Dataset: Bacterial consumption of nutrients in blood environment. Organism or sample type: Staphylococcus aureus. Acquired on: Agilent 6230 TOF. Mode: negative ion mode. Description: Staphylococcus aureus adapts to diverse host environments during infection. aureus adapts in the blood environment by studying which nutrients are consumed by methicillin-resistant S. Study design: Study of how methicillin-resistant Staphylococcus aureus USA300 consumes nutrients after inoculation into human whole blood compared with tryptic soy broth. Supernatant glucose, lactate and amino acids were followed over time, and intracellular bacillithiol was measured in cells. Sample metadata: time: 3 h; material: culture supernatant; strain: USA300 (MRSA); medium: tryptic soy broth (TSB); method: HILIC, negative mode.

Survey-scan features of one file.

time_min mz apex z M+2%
6.15 134.045 2.0e4 - -
6.15 699.476 8.4e3 - -
6.15 313.098 8.1e3 - -
6.15 186.037 7.7e3 - -
6.15 268.101 6.2e3 - -
6.15 609.556 6.1e3 1 -
6.17 903.888 8.9e3 1 -
6.17 1039.863 7.1e3 - -
6.20 328.111 3.5e4 1 -
6.20 581.525 2.3e4 1 12
6.20 714.843 1.9e4 1 -
6.20 352.161 1.1e4 - -
6.20 464.086 9.5e3 - -
6.20 651.872 8.1e3 1 -
6.20 648.854 7.9e3 - -
6.20 512.878 7.3e3 - -
6.20 296.140 7.3e3 - -
6.20 745.482 6.3e3 - -
6.20 532.075 6.1e3 - -
6.22 578.868 2.4e4 1 37
6.22 396.099 2.1e4 - -
6.22 782.830 1.4e4 1 41
6.22 220.072 1.3e4 - -
6.22 179.055 1.3e4 - -
6.22 403.162 8.7e3 1 -
6.22 251.099 7.2e3 - -
6.23 187.964 2.1e4 - -
6.23 129.974 1.8e4 - -
6.23 226.068 1.0e4 - -
6.25 102.956 3.9e4 - -
6.25 646.855 2.2e4 - -
6.25 442.893 2.0e4 - -
6.25 510.880 2.0e4 - -
6.25 136.981 1.9e4 - -
6.25 505.331 1.7e4 1 -
6.25 374.905 1.6e4 - -
6.25 57.976 1.3e4 - -
6.25 180.053 1.2e4 - -
6.25 345.120 9.6e3 - -
6.25 521.325 9.5e3 1 -
6.25 617.877 8.7e3 1 -
6.25 362.202 8.5e3 - -
6.25 572.189 7.6e3 - -
6.25 460.329 7.0e3 - -
6.25 242.101 6.6e3 - -
6.25 775.374 6.2e3 - -
6.27 61.988 2.5e4 - -
6.27 86.986 1.6e4 - -
6.27 104.953 1.3e4 - -
6.27 177.066 1.2e4 - -
6.27 84.009 1.1e4 - -
6.27 140.985 1.0e4 - -
6.27 850.819 9.6e3 - -
6.27 197.962 7.7e3 - -
6.27 716.841 7.5e3 - -
6.27 196.024 6.9e3 - -
6.27 308.916 6.4e3 - -
6.28 293.048 2.1e4 - -
6.28 170.943 1.6e4 - -
6.28 380.091 9.1e3 - -
6.30 312.104 9.7e3 - -
6.30 137.968 7.4e3 - -
6.30 444.891 6.5e3 - -
6.32 65.999 1.5e4 - -
6.32 248.039 1.4e4 - -
6.33 649.512 2.8e4 1 -
6.33 388.158 6.1e3 - -
6.35 218.938 1.5e4 - -
6.35 244.127 6.6e3 - -
6.35 1066.927 6.5e3 1 -
6.37 145.923 2.6e4 - -
6.37 572.195 1.7e4 1 -
6.37 258.144 9.6e3 - -
6.37 134.919 6.5e3 - -
6.38 640.183 1.1e4 1 -
6.38 550.213 8.6e3 1 -
6.38 708.171 6.1e3 - -
6.40 511.958 8.0e3 - -
6.40 625.334 7.3e3 1 -
6.42 104.034 3.1e4 - -
6.42 213.047 9.9e3 - -
6.42 307.996 9.2e3 - -
6.42 579.944 8.8e3 - -
6.42 375.984 7.9e3 - -
6.42 783.904 6.6e3 - -
6.42 154.036 6.5e3 - -
6.43 172.021 4.7e4 - -
6.43 240.007 2.2e4 - -
6.43 647.930 1.1e4 - -
6.43 146.923 8.4e3 - -
6.43 130.928 7.9e3 - -
6.45 115.920 2.0e4 - -
6.45 443.971 8.7e3 - -
6.45 715.914 8.4e3 - -
6.47 142.927 1.3e4 - -
6.47 230.112 9.0e3 - -
6.50 1065.924 1.6e4 - -
6.50 440.250 6.0e3 - -
6.53 369.137 7.5e3 - -
6.53 397.099 6.5e3 - -
6.60 958.971 7.8e3 - -
6.65 209.998 1.2e4 - -
6.65 740.490 1.0e4 1 -
6.67 142.011 1.5e4 - -
6.68 740.846 1.3e4 - -
6.68 677.544 8.2e3 - -
6.68 244.126 6.1e3 - -
6.70 915.594 2.7e4 1 25
6.70 220.072 6.0e3 - -
6.70 182.985 6.0e3 - -
6.72 726.508 8.5e3 - -
6.72 341.059 7.1e3 - -
6.73 717.476 1.4e4 - -
6.73 273.069 1.2e4 - -
6.73 526.855 6.8e3 - -
6.73 503.166 6.5e3 - -
6.73 730.818 6.4e3 - -
6.73 413.108 6.1e3 - -
6.75 672.858 1.9e4 - -
6.77 549.165 1.1e4 - -
6.77 662.829 7.1e3 - -
6.77 617.153 7.0e3 - -
6.78 205.081 3.8e4 1 -
6.78 536.883 2.2e4 1 -
6.78 808.834 9.4e3 1 -
6.78 594.843 7.9e3 - -
6.78 244.128 6.2e3 - -
6.78 458.868 6.1e3 - -
6.80 604.870 1.8e4 1 15
6.80 154.974 8.8e3 - -
6.82 363.127 5.0e4 - -
6.82 204.970 8.1e3 - -
6.87 573.317 7.7e3 - -
6.87 111.859 6.4e3 - -
6.88 132.866 4.5e4 - -
6.88 468.895 2.1e4 1 18
6.88 112.937 1.1e4 - -
6.88 563.182 8.1e3 1 -
6.88 824.809 6.9e3 - -
6.90 154.978 9.3e3 - -
6.90 756.820 8.1e3 1 -
6.90 157.011 6.3e3 - -
6.93 237.983 3.5e4 - -
6.93 441.053 7.3e3 - -
6.93 359.157 7.2e3 - -
6.95 265.129 6.0e3 - -
6.95 304.034 6.0e3 - -
6.97 379.122 2.9e4 1 -
6.98 134.865 4.9e4 - -
6.98 243.059 4.7e4 1 -
6.98 311.046 2.7e4 - -
6.98 136.863 1.8e4 - -
6.98 364.132 1.0e4 - -
6.98 280.093 6.9e3 - -
7.00 305.077 3.8e4 - -
7.00 301.149 2.8e4 1 -
7.00 617.275 7.7e3 1 -
7.00 652.368 6.5e3 1 -
7.02 381.085 4.0e4 1 -
7.02 400.908 2.5e4 1 16
7.02 313.097 1.8e4 1 -
7.02 688.328 1.4e4 2 -
7.03 279.070 3.6e4 - -
7.03 373.065 1.9e4 1 -
7.03 345.176 1.8e4 1 -
7.03 620.844 1.2e4 - -
7.03 267.092 9.0e3 - -
7.03 413.163 6.5e3 - -
7.05 211.082 2.3e4 - -
7.05 165.075 9.4e3 - -
7.05 756.315 6.8e3 - -
7.05 1021.621 6.2e3 - -
7.07 337.150 2.7e4 1 -
7.07 332.920 2.4e4 - -
7.07 405.139 1.9e4 - -
7.07 552.857 1.2e4 - -
7.07 718.371 8.9e3 1 -
7.07 449.235 8.3e3 - -
7.08 352.161 4.0e4 1 -
7.08 420.149 3.4e4 1 -
7.08 511.256 2.5e4 1 -
7.08 650.387 2.2e4 1 -
7.08 306.155 1.8e4 - -
7.08 416.881 1.6e4 - -
7.08 666.345 1.5e4 1 -
7.08 484.869 1.4e4 - -
7.08 349.168 1.3e4 - -
7.08 704.807 9.9e3 - -
7.08 636.819 9.0e3 - -
7.08 442.169 6.2e3 - -
7.10 349.111 1.6e4 - -
7.10 500.844 1.4e4 - -
7.10 442.227 1.3e4 - -
7.10 568.831 1.1e4 - -
7.10 652.792 9.2e3 - -
7.10 720.780 7.7e3 - -
7.10 426.235 7.0e3 - -
7.12 348.894 2.1e4 - -
7.12 432.856 1.8e4 - -
7.12 281.123 1.3e4 - -
7.12 584.805 9.6e3 - -
7.12 148.051 7.6e3 - -
7.12 736.753 7.1e3 - -
7.12 235.118 6.7e3 - -
7.12 820.716 6.1e3 - -
7.13 516.817 1.3e4 - -
7.13 668.766 8.6e3 - -
7.13 752.727 7.8e3 - -
7.15 280.907 3.2e4 1 -
7.15 364.868 2.8e4 - -
7.15 448.830 2.1e4 - -
7.15 600.778 1.2e4 - -
7.15 852.664 8.5e3 - -
7.15 618.751 7.3e3 - -
7.15 602.777 6.3e3 - -
7.15 770.702 6.1e3 - -
7.15 936.625 5.9e3 - -
7.17 321.051 4.1e4 1 17
7.17 616.752 1.3e4 - -
7.17 784.676 8.8e3 - -
7.18 684.740 1.1e4 - -
7.18 768.701 9.7e3 - -
7.18 488.975 7.6e3 - -
7.20 366.867 7.4e3 - -
7.20 836.690 6.4e3 - -
7.23 182.044 1.4e4 - -
7.23 250.028 7.8e3 - -
7.23 1021.600 7.5e3 - -
7.23 266.004 7.5e3 - -
7.23 1022.632 6.0e3 - -
7.25 405.013 1.2e4 - -
7.25 266.003 8.0e3 - -
7.27 114.054 1.4e4 - -
7.27 198.015 9.1e3 - -
7.28 366.955 1.3e4 - -
7.28 204.973 8.3e3 - -
7.28 201.087 8.3e3 - -
7.30 450.915 1.0e4 - -
7.30 534.876 9.6e3 - -
7.30 786.755 6.1e3 - -
7.32 618.836 8.1e3 - -
7.32 267.018 7.5e3 - -
7.32 702.796 6.8e3 - -
7.33 199.032 5.2e4 1 -
7.33 298.967 1.6e4 - -
7.33 154.975 6.9e3 - -
7.35 215.006 5.2e4 1 -
7.35 282.993 1.8e4 - -
7.35 382.928 1.2e4 - -
7.35 466.889 9.6e3 - -
7.35 550.850 7.4e3 - -
7.35 301.054 6.6e3 - -
7.37 602.863 6.1e3 - -
7.45 191.066 6.5e3 - -
7.48 1037.999 6.4e3 - -
7.48 293.049 6.0e3 - -
7.50 1047.064 8.2e3 1 45
7.52 665.213 3.7e4 1 12
7.52 779.206 1.8e4 1 13
7.52 863.168 1.7e4 1 20
7.52 963.103 1.5e4 1 30
7.52 785.152 6.8e3 1 62
7.53 879.141 2.7e4 1 25
7.53 947.129 1.3e4 1 29
7.53 701.192 9.5e3 1 52
7.53 1031.090 9.3e3 1 42
7.55 154.977 6.8e3 - -
7.62 345.176 2.1e4 - -
7.65 240.088 6.8e3 - -
7.68 532.791 1.6e4 - -
7.68 473.001 6.8e3 - -
7.70 534.790 7.2e3 - -
7.70 196.070 7.0e3 - -
7.72 198.945 9.8e3 - -
7.72 301.002 7.1e3 - -
7.73 652.372 1.2e4 1 -
7.73 232.092 9.7e3 - -
7.73 322.053 6.3e3 - -
7.77 420.152 7.2e3 - -
7.77 282.906 6.4e3 - -
7.83 388.154 1.0e4 - -
7.83 450.828 7.3e3 - -
7.87 192.076 1.4e4 - -
7.88 130.957 3.0e4 - -
7.88 306.074 9.0e3 - -
7.90 791.333 5.9e3 1 -
7.92 718.373 8.0e3 1 -
7.92 154.974 7.2e3 - -
7.93 464.804 1.6e4 - -
7.97 1022.584 6.7e3 - -
7.98 650.387 5.2e4 1 -
7.98 296.881 3.2e4 - -
7.98 734.348 2.1e4 1 21
8.02 811.419 9.5e3 1 -
8.03 849.375 1.1e4 1 23
8.05 298.880 8.6e3 - -
8.05 606.725 7.0e3 - -
8.07 212.919 4.8e4 - -
8.07 382.841 8.2e3 - -
8.08 214.918 8.8e3 - -
8.08 632.727 7.7e3 - -
8.08 90.131 6.6e3 - -
8.08 1038.004 6.1e3 - -
8.10 426.234 3.3e4 1 -
8.10 700.714 1.0e4 - -
8.10 466.802 9.1e3 - -
8.10 550.764 6.9e3 - -
8.10 716.689 6.4e3 - -
8.12 702.713 6.4e3 - -
8.15 442.229 4.4e4 1 7
8.15 380.842 2.4e4 - -
8.15 526.191 1.4e4 - -
8.15 548.765 1.0e4 - -
8.15 510.205 9.1e3 - -
8.15 246.108 6.5e3 - -
8.15 868.637 6.4e3 - -
8.17 1098.560 8.0e3 - -
8.17 281.124 7.9e3 - -
8.17 454.776 5.9e3 - -
8.18 968.005 2.0e4 - -
8.18 202.891 8.8e3 - -
8.18 1037.990 6.0e3 - -
8.20 705.307 8.1e3 1 -
8.22 313.097 7.6e3 - -
8.23 286.853 7.2e3 - -
8.25 370.814 7.3e3 - -
8.25 522.763 6.7e3 - -
8.27 704.303 2.2e4 - -
8.28 301.000 7.5e3 - -
8.32 218.932 4.6e4 - -
8.33 1037.979 6.8e3 - -
8.35 216.097 2.4e4 - -
8.35 187.107 1.4e4 - -
8.35 438.801 7.0e3 - -
8.37 120.927 1.1e4 - -
8.40 220.932 1.1e4 - -
8.42 696.391 6.9e3 - -
8.42 155.873 6.0e3 - -
8.43 354.840 7.2e3 - -
8.50 118.929 2.4e4 - -
8.50 270.879 6.4e3 - -
8.53 412.218 2.2e4 1 -
8.56 136.987 6.0e3 - -
8.58 173.091 1.9e4 - -
8.58 459.325 1.5e4 - -
8.60 621.200 6.5e3 1 -
8.60 551.318 6.3e3 - -
8.61 90.130 7.0e3 - -
8.65 266.932 7.8e3 - -
8.66 258.048 1.2e4 - -
8.66 685.358 7.8e3 - -
8.68 428.214 7.6e3 - -
8.68 131.081 7.1e3 - -
8.71 210.065 8.1e3 - -
8.73 649.512 3.1e4 1 13
8.73 756.296 2.2e4 - -
8.73 251.098 8.4e3 - -
8.73 568.308 6.3e3 - -
8.75 252.145 2.7e4 - -
8.75 672.335 2.7e4 - -
8.75 1141.763 1.2e4 1 40
8.75 668.345 8.2e3 1 -
8.76 341.181 1.6e4 - -
8.76 342.180 6.0e3 - -
8.78 299.153 1.9e4 - -
8.78 321.061 1.8e4 - -
8.78 757.299 9.5e3 1 -
8.78 677.543 9.1e3 - -
8.78 265.091 6.1e3 - -
8.80 740.323 1.1e4 1 -
8.80 673.338 1.1e4 1 -
8.80 136.987 7.9e3 - -
8.81 228.097 2.6e4 - -
8.83 488.199 2.8e4 - -
8.83 232.092 2.6e4 - -
8.83 824.283 5.9e3 - -
8.85 120.038 1.3e4 - -
8.85 86.987 6.7e3 - -
8.86 480.131 4.2e4 1 -
8.86 111.866 6.6e3 - -
8.88 526.156 1.3e4 1 -
8.88 179.055 7.4e3 - -
8.90 510.181 7.6e3 1 -
8.90 90.131 7.0e3 - -
8.91 186.917 9.0e3 - -
8.91 489.204 8.0e3 - -
8.91 296.089 6.8e3 - -
8.91 316.053 6.3e3 - -
8.95 225.061 3.7e4 - -
8.95 300.078 7.4e3 - -
8.95 203.101 6.5e3 - -
8.95 220.936 6.5e3 - -
8.96 224.076 2.9e4 - -
8.96 333.008 1.2e4 - -
8.96 136.984 9.9e3 - -
8.96 135.028 7.8e3 - -
8.98 389.039 1.6e4 1 -
8.98 331.002 1.6e4 - -
8.98 226.069 7.9e3 - -
9.00 65.999 1.3e4 - -
